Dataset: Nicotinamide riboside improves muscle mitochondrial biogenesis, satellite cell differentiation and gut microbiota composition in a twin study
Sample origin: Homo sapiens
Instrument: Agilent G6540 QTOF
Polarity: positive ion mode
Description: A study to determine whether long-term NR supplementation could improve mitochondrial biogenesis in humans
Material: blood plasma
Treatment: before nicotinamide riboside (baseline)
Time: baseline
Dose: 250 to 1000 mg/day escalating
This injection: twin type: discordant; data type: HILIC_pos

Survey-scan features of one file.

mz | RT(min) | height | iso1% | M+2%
148.096 | 5.76 | 9.2e2 | - | -
90.935 | 5.76 | 5.4e2 | - | -
105.073 | 5.76 | 5.2e2 | - | -
378.328 | 5.76 | 4.0e2 | - | -
136.048 | 5.77 | 1.3e3 | - | -
136.112 | 5.77 | 8.3e2 | - | -
243.287 | 5.77 | 5.8e2 | - | -
242.224 | 5.77 | 4.8e2 | - | -
384.347 | 5.78 | 8.5e2 | - | -
114.065 | 5.78 | 7.1e2 | - | -
159.116 | 5.78 | 5.2e2 | - | -
688.518 | 5.78 | 3.9e2 | - | -
310.311 | 5.79 | 1.8e3 | 27 | -
259.093 | 5.79 | 1.1e3 | - | -
395.357 | 5.79 | 6.4e2 | - | -
214.183 | 5.79 | 5.5e2 | - | -
571.461 | 5.79 | 5.3e2 | - | -
283.176 | 5.79 | 4.1e2 | - | -
195.122 | 5.80 | 1.9e3 | - | -
436.340 | 5.80 | 6.3e2 | - | -
340.352 | 5.80 | 4.0e2 | - | -
664.458 | 5.82 | 6.6e2 | - | -
146.081 | 5.82 | 5.8e2 | - | -
702.535 | 5.82 | 5.2e2 | - | -
195.186 | 5.82 | 4.7e2 | - | -
212.104 | 5.83 | 1.3e3 | - | -
247.141 | 5.83 | 8.0e2 | - | -
172.957 | 5.83 | 3.9e2 | - | -
124.086 | 5.84 | 2.3e3 | - | -
189.087 | 5.84 | 6.9e2 | - | -
428.390 | 5.84 | 6.7e2 | - | -
158.154 | 5.84 | 5.4e2 | - | -
196.122 | 5.84 | 4.0e2 | - | -
86.060 | 5.85 | 2.0e3 | - | -
427.391 | 5.85 | 1.3e3 | - | -
321.063 | 5.85 | 1.0e3 | - | -
546.488 | 5.85 | 9.9e2 | - | -
394.167 | 5.85 | 9.6e2 | - | -
752.502 | 5.85 | 7.5e2 | - | -
226.183 | 5.85 | 5.6e2 | - | -
142.098 | 5.85 | 5.5e2 | - | -
162.076 | 5.85 | 5.5e2 | - | -
203.103 | 5.85 | 5.0e2 | - | -
679.509 | 5.85 | 4.8e2 | - | -
161.093 | 5.85 | 4.7e2 | - | -
266.225 | 5.85 | 4.4e2 | - | -
180.087 | 5.86 | 1.7e3 | - | -
211.106 | 5.86 | 9.6e2 | - | -
114.056 | 5.86 | 7.8e2 | - | -
141.958 | 5.86 | 7.6e2 | - | -
237.232 | 5.86 | 7.3e2 | - | -
167.013 | 5.86 | 5.9e2 | - | -
105.042 | 5.86 | 4.4e2 | - | -
439.382 | 5.87 | 8.3e2 | - | -
413.263 | 5.87 | 4.5e2 | - | -
406.103 | 5.87 | 4.2e2 | - | -
351.329 | 5.87 | 3.9e2 | - | -
284.295 | 5.88 | 1.5e3 | - | -
144.102 | 5.88 | 8.1e2 | - | -
208.134 | 5.88 | 5.9e2 | - | -
628.501 | 5.88 | 5.3e2 | - | -
428.384 | 5.88 | 5.2e2 | - | -
541.454 | 5.88 | 4.5e2 | - | -
325.197 | 5.88 | 4.2e2 | - | -
198.087 | 5.89 | 1.3e3 | - | -
336.318 | 5.89 | 5.6e2 | - | -
312.325 | 5.89 | 5.3e2 | - | -
173.030 | 5.90 | 1.1e3 | - | -
151.048 | 5.90 | 1.0e3 | - | -
309.224 | 5.90 | 5.0e2 | - | -
246.145 | 5.91 | 6.2e2 | - | -
226.157 | 5.93 | 8.3e2 | - | -
239.148 | 5.93 | 8.3e2 | - | -
272.234 | 5.93 | 5.3e2 | - | -
311.315 | 5.93 | 4.4e2 | - | -
148.097 | 5.94 | 1.0e3 | - | -
261.145 | 5.95 | 1.4e3 | - | -
199.127 | 5.95 | 6.1e2 | - | -
330.239 | 5.96 | 2.2e3 | - | -
276.195 | 5.96 | 7.5e2 | - | -
167.013 | 5.96 | 6.2e2 | - | -
538.538 | 5.96 | 4.9e2 | - | -
527.434 | 5.97 | 7.1e2 | - | -
413.270 | 5.97 | 4.3e2 | - | -
164.029 | 5.98 | 1.6e3 | - | -
157.170 | 5.98 | 1.6e3 | - | -
149.023 | 5.98 | 5.2e2 | - | -
707.491 | 5.98 | 5.1e2 | - | -
754.619 | 5.98 | 4.7e2 | - | -
56.049 | 5.99 | 1.6e3 | - | -
171.076 | 5.99 | 1.3e3 | - | -
243.287 | 5.99 | 6.8e2 | - | -
416.146 | 5.99 | 6.8e2 | - | -
103.050 | 5.99 | 5.9e2 | - | -
170.130 | 5.99 | 3.9e2 | - | -
198.159 | 6.00 | 1.0e3 | - | -
173.091 | 6.00 | 9.1e2 | - | -
394.164 | 6.00 | 8.4e2 | 40 | -
203.112 | 6.00 | 6.0e2 | - | -
193.145 | 6.00 | 5.2e2 | - | -
572.234 | 6.00 | 5.0e2 | - | -
335.094 | 6.00 | 4.4e2 | - | -
111.055 | 6.00 | 4.3e2 | - | -
222.113 | 6.01 | 1.0e3 | - | -
565.566 | 6.01 | 5.3e2 | - | -
781.636 | 6.01 | 5.1e2 | - | -
784.526 | 6.01 | 4.3e2 | - | -
158.171 | 6.01 | 4.2e2 | - | -
197.090 | 6.02 | 1.3e3 | - | -
210.161 | 6.02 | 5.9e2 | - | -
322.285 | 6.02 | 4.6e2 | - | -
496.420 | 6.03 | 1.2e3 | 29 | -
129.102 | 6.03 | 6.8e2 | - | -
708.506 | 6.03 | 4.8e2 | - | -
242.221 | 6.03 | 4.3e2 | - | -
147.113 | 6.04 | 5.8e2 | - | -
664.461 | 6.04 | 5.0e2 | - | -
114.091 | 6.04 | 4.3e2 | - | -
436.342 | 6.05 | 8.2e2 | - | -
453.395 | 6.05 | 5.5e2 | - | -
469.394 | 6.05 | 4.8e2 | - | -
309.226 | 6.05 | 4.5e2 | - | -
184.072 | 6.06 | 7.2e2 | - | -
289.212 | 6.06 | 5.5e2 | - | -
122.054 | 6.07 | 8.9e2 | - | -
266.223 | 6.07 | 5.3e2 | - | -
316.320 | 6.07 | 5.0e2 | - | -
541.449 | 6.07 | 4.1e2 | - | -
615.486 | 6.07 | 4.0e2 | - | -
513.419 | 6.08 | 4.8e2 | - | -
116.070 | 6.09 | 6.8e2 | - | -
125.072 | 6.09 | 4.3e2 | - | -
195.149 | 6.09 | 4.1e2 | - | -
193.143 | 6.10 | 9.1e2 | - | -
222.112 | 6.10 | 6.5e2 | - | -
394.165 | 6.10 | 6.1e2 | - | -
272.233 | 6.10 | 5.7e2 | - | -
213.144 | 6.10 | 4.4e2 | - | -
182.985 | 6.11 | 8.4e2 | - | -
311.314 | 6.11 | 6.2e2 | - | -
114.055 | 6.11 | 5.1e2 | - | -
317.056 | 6.11 | 4.9e2 | - | -
105.042 | 6.11 | 4.8e2 | - | -
295.208 | 6.11 | 4.8e2 | - | -
351.329 | 6.11 | 4.2e2 | - | -
367.151 | 6.12 | 1.3e3 | - | -
358.367 | 6.12 | 6.6e2 | - | -
279.158 | 6.12 | 4.4e2 | - | -
644.492 | 6.12 | 4.2e2 | - | -
162.075 | 6.12 | 4.0e2 | - | -
125.986 | 6.14 | 5.4e2 | - | -
413.266 | 6.15 | 5.6e2 | - | -
152.037 | 6.16 | 1.1e3 | - | -
223.989 | 6.16 | 1.0e3 | - | -
105.954 | 6.17 | 1.4e3 | - | -
229.120 | 6.17 | 8.8e2 | - | -
469.390 | 6.17 | 3.9e2 | - | -
276.199 | 6.18 | 6.0e2 | - | -
312.325 | 6.18 | 5.0e2 | - | -
195.185 | 6.18 | 4.2e2 | - | -
172.956 | 6.18 | 4.0e2 | - | -
325.200 | 6.18 | 4.0e2 | - | -
227.175 | 6.19 | 9.0e2 | - | -
308.294 | 6.19 | 7.6e2 | - | -
251.185 | 6.19 | 7.0e2 | - | -
381.340 | 6.19 | 5.4e2 | - | -
333.299 | 6.19 | 5.1e2 | - | -
276.196 | 6.20 | 7.0e2 | - | -
395.357 | 6.20 | 6.7e2 | - | -
226.178 | 6.20 | 5.5e2 | - | -
239.149 | 6.20 | 5.3e2 | - | -
226.159 | 6.21 | 9.3e2 | - | -
436.338 | 6.21 | 7.3e2 | - | -
158.961 | 6.21 | 4.3e2 | - | -
300.107 | 6.22 | 9.3e2 | - | -
436.344 | 6.22 | 6.7e2 | - | -
90.935 | 6.22 | 4.6e2 | - | -
149.023 | 6.23 | 4.3e2 | - | -
383.398 | 6.24 | 1.1e3 | - | -
182.963 | 6.24 | 4.3e2 | - | -
675.677 | 6.24 | 4.1e2 | - | -
229.196 | 6.24 | 4.0e2 | - | -
600.467 | 6.25 | 8.5e2 | - | -
152.117 | 6.25 | 4.1e2 | - | -
663.454 | 6.26 | 1.3e3 | 66 | -
162.076 | 6.26 | 1.0e3 | - | -
394.168 | 6.26 | 6.0e2 | - | -
203.063 | 6.26 | 4.9e2 | - | -
167.013 | 6.26 | 4.0e2 | - | -
103.955 | 6.27 | 2.3e3 | - | -
142.097 | 6.27 | 5.3e2 | - | -
425.365 | 6.27 | 4.5e2 | - | -
242.221 | 6.27 | 4.2e2 | - | -
497.424 | 6.28 | 5.5e2 | - | -
124.039 | 6.28 | 4.6e2 | - | -
229.119 | 6.29 | 2.4e3 | - | -
309.985 | 6.29 | 8.5e2 | - | -
196.144 | 6.29 | 4.4e2 | - | -
702.535 | 6.29 | 4.2e2 | - | -
541.447 | 6.29 | 3.9e2 | - | -
